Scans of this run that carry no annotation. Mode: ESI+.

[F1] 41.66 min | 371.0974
strong (>30%): 259.1244 355.0140
medium (5-30%): 128.9799 146.9582 241.0677 329.0269 353.1455
weak (<5%): 111.0277 194.9640 294.9913 311.0083 355.6820

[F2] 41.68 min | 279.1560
strong (>30%): 205.0454 261.3157
medium (5-30%): 145.1586 149.1004 167.0967 219.0617 235.2431 237.1247 262.2412
weak (<5%): 87.1201 195.1713 197.0505 205.9637 220.0144 223.2752 233.0681 235.8680 238.0925

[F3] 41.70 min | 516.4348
strong (>30%): 498.4617
medium (5-30%): 499.4077
weak (<5%): 473.3770

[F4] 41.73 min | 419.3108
strong (>30%): 127.0714 275.0915
medium (5-30%): 148.9932 293.1365
weak (<5%): 71.0801 166.9988 261.0895 273.9202 289.1928 401.3033

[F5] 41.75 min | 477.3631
strong (>30%): 459.2230 460.3651 477.3602
medium (5-30%): 295.1993 309.3063 337.0733 375.1276 405.2366 417.1063 419.0419 420.9434 433.6685 434.8630 441.6925 449.9584 467.7581 468.7866 471.2687

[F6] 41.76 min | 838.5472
strong (>30%): 184.0709 207.9953 402.1581 620.3207
medium (5-30%): 120.9648 152.0044 196.0056 219.1720 299.2216 370.1672 413.2669 564.2438 588.3367 631.5618 653.5552 655.6186 753.4353 782.4179

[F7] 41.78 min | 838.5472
strong (>30%): 588.4564 620.5374 753.5206 779.6421 780.6362 782.5841
medium (5-30%): 207.9851 402.1824 437.3061 509.2705 653.6196 655.5756 698.4502 751.6178 758.5769 778.7091 790.7053 820.4675

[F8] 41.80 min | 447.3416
strong (>30%): 289.1669 307.2457 429.3539 430.3624 431.1245
medium (5-30%): 141.0900 149.1001 221.1860 293.2940 311.8762 323.3103 340.1493 359.3965 387.1829 389.0789 391.0224 402.4632 405.2350

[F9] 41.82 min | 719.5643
strong (>30%): 184.0086 701.6200
medium (5-30%): 463.4484 484.3246 702.4794
weak (<5%): 185.0574 217.1833 219.2332 483.2994 496.3959 524.2994 578.4878 587.5427 604.4573 621.7548 645.6399 646.3334 659.0702

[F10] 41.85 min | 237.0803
strong (>30%): 116.9667 195.0336
medium (5-30%): 134.9769 237.0803
weak (<5%): 152.9872

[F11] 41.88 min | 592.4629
strong (>30%): 104.1058 592.4615
medium (5-30%): 184.0708
weak (<5%): 124.9984

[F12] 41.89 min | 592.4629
strong (>30%): 505.4691 534.4503 574.4487 575.4504
medium (5-30%): 184.0581 252.1790 515.5054 516.3334 530.7095 531.6084 533.3234 547.6713 557.1074 558.4614 562.4330 573.4953 583.8890 584.5637

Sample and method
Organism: Homo sapiens
MS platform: LTQ Orbitrap Velos
Study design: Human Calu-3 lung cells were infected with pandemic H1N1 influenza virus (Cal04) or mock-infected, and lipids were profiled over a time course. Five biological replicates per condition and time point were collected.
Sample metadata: strain: Calu-3; extract: MPLEx chloroform/methanol, organic phase (lipids); treatment: mock infection; material: cultured lung cells, lipid extract; time: 7 h; method: lipidomics LC-MS/MS, positive mode, C18 column, LTQ Orbitrap Velos
Dataset: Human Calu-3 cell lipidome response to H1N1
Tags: omics, lipidomics, H7N9
Accession: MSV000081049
